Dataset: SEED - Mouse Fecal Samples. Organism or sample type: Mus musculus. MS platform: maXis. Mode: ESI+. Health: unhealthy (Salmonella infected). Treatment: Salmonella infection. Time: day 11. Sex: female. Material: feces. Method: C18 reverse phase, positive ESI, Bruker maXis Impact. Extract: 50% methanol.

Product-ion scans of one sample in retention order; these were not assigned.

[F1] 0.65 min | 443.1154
136.0793 ... 12.0
147.0756 ... 6.0
149.0185 ... 18.5
171.0785 ... 7.7
213.1232 ... 8.0
241.0823 ... 5.5
250.1469 ... 4.9
282.1140 ... 5.0
317.0821 ... 99.6
318.0847 ... 11.5
443.1154 ... 100.0

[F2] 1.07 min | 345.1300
100.0741 ... 5.4
111.0559 ... 7.7
120.0472 ... 6.6
120.0796 ... 6.8
126.0635 ... 7.3
129.1033 ... 6.8
130.0865 ... 6.2
132.0434 ... 40.4
134.0596 ... 15.9
137.0416 ... 5.9
151.0616 ... 25.2
158.0565 ... 5.2
169.0917 ... 7.6
194.0662 ... 12.8
202.1011 ... 6.1
203.0786 ... 5.2
214.0868 ... 8.3
231.0751 ... 7.7
232.1061 ... 12.3
242.0935 ... 8.6
257.1022 ... 13.0
259.1203 ... 48.4
277.1312 ... 6.6
284.1121 ... 87.0
285.1201 ... 22.7
302.1254 ... 38.7
303.1237 ... 6.2
327.1202 ... 100.0
328.1201 ... 26.3
345.1298 ... 60.3

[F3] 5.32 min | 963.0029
163.0608 ... 15.7
325.1080 ... 11.0
331.0827 ... 10.5
455.3227 ... 7.3
473.3170 ... 8.7
489.1162 ... 7.3
491.2369 ... 7.9
507.1320 ... 100.0
508.1363 ... 11.7

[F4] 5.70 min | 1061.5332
85.0292 ... 1.5
127.0353 ... 1.5
145.0482 ... 4.2
301.0908 ... 3.3
415.1230 ... 1.7
423.3610 ... 3.8
477.1237 ... 35.4
478.1258 ... 6.2
479.1206 ... 1.6
933.4608 ... 1.9
1061.5316 ... 100.0

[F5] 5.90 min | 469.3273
95.0839 ... 7.7
104.1058 ... 16.0
121.0982 ... 8.3
123.1168 ... 4.7
124.9985 ... 10.7
133.1010 ... 7.2
159.1175 ... 5.9
161.1314 ... 4.2
184.0728 ... 100.0
185.0779 ... 9.7
187.1454 ... 4.8
201.1635 ... 4.5
211.1480 ... 4.8
257.1569 ... 9.2
285.2374 ... 4.5
450.2976 ... 4.9

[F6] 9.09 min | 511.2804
142.9377 ... 100.0
144.9365 ... 5.8
184.8878 ... 15.1
209.0784 ... 6.6
224.8783 ... 5.9
256.2614 ... 39.1
283.2659 ... 25.9
311.2974 ... 5.5
508.5432 ... 7.0

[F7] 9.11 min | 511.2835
142.9376 ... 100.0
256.2629 ... 19.9
257.2644 ... 4.7
283.2664 ... 13.4

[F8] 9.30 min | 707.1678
184.0715 ... 10.0
200.9524 ... 7.6
284.8161 ... 2.7
707.1685 ... 100.0

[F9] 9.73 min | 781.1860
158.9628 ... 2.2
200.9523 ... 4.0
216.9209 ... 4.8
218.9199 ... 2.4
226.9526 ... 6.7
341.0174 ... 2.0
355.0744 ... 2.0
356.0731 ... 1.8
781.1872 ... 100.0

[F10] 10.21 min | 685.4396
90.9747 ... 12.1
158.9627 ... 14.0
195.0982 ... 6.3
216.9222 ... 28.5
218.9213 ... 4.8
226.9496 ... 43.0
274.8775 ... 5.4
342.8754 ... 5.5
662.7790 ... 6.0
683.4265 ... 10.4
685.4347 ... 100.0

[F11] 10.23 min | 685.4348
80.9464 ... 5.7
90.9753 ... 15.0
128.9485 ... 5.3
158.9633 ... 14.6
216.9207 ... 45.8
226.9509 ... 37.4
352.8066 ... 5.2
354.8966 ... 6.4
617.4500 ... 10.3
683.4357 ... 6.2
683.5322 ... 5.7
683.6317 ... 8.3
685.4379 ... 100.0

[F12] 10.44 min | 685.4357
90.9768 ... 7.8
107.9654 ... 5.7
158.9628 ... 12.8
200.9520 ... 5.8
206.8950 ... 3.9
216.9219 ... 23.9
218.9211 ... 12.6
226.9503 ... 41.5
243.9442 ... 7.2
627.5402 ... 3.6
682.1325 ... 8.9
682.4709 ... 10.4
682.7964 ... 8.3
683.1201 ... 4.8
683.4429 ... 4.5
683.4969 ... 6.2
683.7993 ... 3.4
685.4361 ... 100.0

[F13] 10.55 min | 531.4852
90.9756 ... 17.4
135.0042 ... 2.4
158.9631 ... 17.6
190.9221 ... 2.2
200.9518 ... 17.0
226.9514 ... 15.9
329.2434 ... 2.3
471.3421 ... 2.6
529.4017 ... 4.0
531.4861 ... 100.0

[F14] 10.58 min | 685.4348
80.9471 ... 2.3
123.0408 ... 3.0
158.9614 ... 7.8
200.9501 ... 5.4
216.9213 ... 15.1
218.9190 ... 6.6
226.9510 ... 15.0
243.9394 ... 3.2
274.8781 ... 2.9
286.9117 ... 2.7
343.2177 ... 2.6
412.8513 ... 3.9
683.4278 ... 3.7
685.4355 ... 100.0

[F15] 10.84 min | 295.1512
90.9761 ... 100.0
123.0413 ... 8.2
158.9648 ... 26.1
179.0665 ... 16.5
226.9512 ... 12.5
237.1090 ... 8.8

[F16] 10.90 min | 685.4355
685.4354 ... 100.0

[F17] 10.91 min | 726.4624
685.4355 ... 100.0
686.4391 ... 48.8
687.4418 ... 10.7

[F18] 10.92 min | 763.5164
101.0701 ... 100.0
158.9627 ... 5.6
200.9529 ... 4.8
216.9225 ... 12.2
226.9512 ... 27.8
352.8960 ... 6.4

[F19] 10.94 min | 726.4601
685.4359 ... 100.0
686.4387 ... 50.5
687.4437 ... 11.2

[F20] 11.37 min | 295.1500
90.9757 ... 100.0
123.0412 ... 8.0
158.9627 ... 28.9
179.0675 ... 15.8
181.0816 ... 5.4
226.9499 ... 6.6
235.0916 ... 5.9
237.1112 ... 13.5
295.1539 ... 4.9

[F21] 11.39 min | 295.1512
90.9759 ... 100.0
123.0428 ... 5.8
158.9642 ... 25.2
177.0878 ... 4.8
179.0652 ... 17.0
226.9514 ... 10.8
235.0934 ... 10.2
237.1094 ... 16.6

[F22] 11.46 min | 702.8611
90.9746 ... 4.4
158.9637 ... 33.5
226.9503 ... 100.0
362.9250 ... 11.9
430.9138 ... 7.5

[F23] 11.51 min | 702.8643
90.9757 ... 8.1
158.9634 ... 19.0
226.9507 ... 100.0
294.9402 ... 4.2
362.9248 ... 16.0
430.9095 ... 5.4

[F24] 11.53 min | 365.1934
90.9763 ... 100.0
137.0551 ... 5.8
158.9632 ... 49.1
179.0681 ... 4.5
195.0993 ... 7.3
226.9516 ... 20.8
237.1078 ... 16.0
363.1675 ... 5.5

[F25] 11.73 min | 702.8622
90.9768 ... 6.9
158.9633 ... 21.6
226.9507 ... 100.0
294.9396 ... 6.6
362.9229 ... 13.6
430.9135 ... 6.1

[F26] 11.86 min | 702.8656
90.9763 ... 8.4
158.9630 ... 22.4
226.9508 ... 100.0
227.9540 ... 4.3
294.9391 ... 5.2
362.9256 ... 16.7

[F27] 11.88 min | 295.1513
90.9765 ... 100.0
123.0406 ... 8.5
158.9633 ... 42.1
179.0682 ... 23.1
195.0989 ... 9.4
235.0944 ... 8.5
235.1272 ... 5.4
237.1077 ... 34.9
238.1086 ... 6.1
295.1479 ... 7.0

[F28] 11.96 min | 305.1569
91.0534 ... 3.8
92.0581 ... 2.8
247.0932 ... 4.3
249.1090 ... 2.9
303.1396 ... 8.8
303.3029 ... 2.8
305.1559 ... 100.0

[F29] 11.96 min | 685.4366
158.9602 ... 3.1
191.0204 ... 1.3
193.0845 ... 1.3
216.9214 ... 5.1
218.9207 ... 2.8
223.0964 ... 1.5
226.9535 ... 9.7
243.9395 ... 1.7
682.3685 ... 1.2
683.3333 ... 1.4
683.4390 ... 2.2
683.5355 ... 2.0
683.6232 ... 3.8
685.4370 ... 100.0

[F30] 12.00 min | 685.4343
90.9754 ... 1.5
158.9622 ... 2.8
216.9225 ... 4.8
218.9174 ... 1.5
226.9492 ... 7.0
237.1076 ... 1.9
323.1387 ... 1.3
343.2197 ... 1.4
683.4271 ... 3.3
683.6278 ... 2.4
685.4358 ... 100.0

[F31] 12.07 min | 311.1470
90.9741 ... 100.0
107.9662 ... 70.8
175.0344 ... 36.9
309.3238 ... 45.9
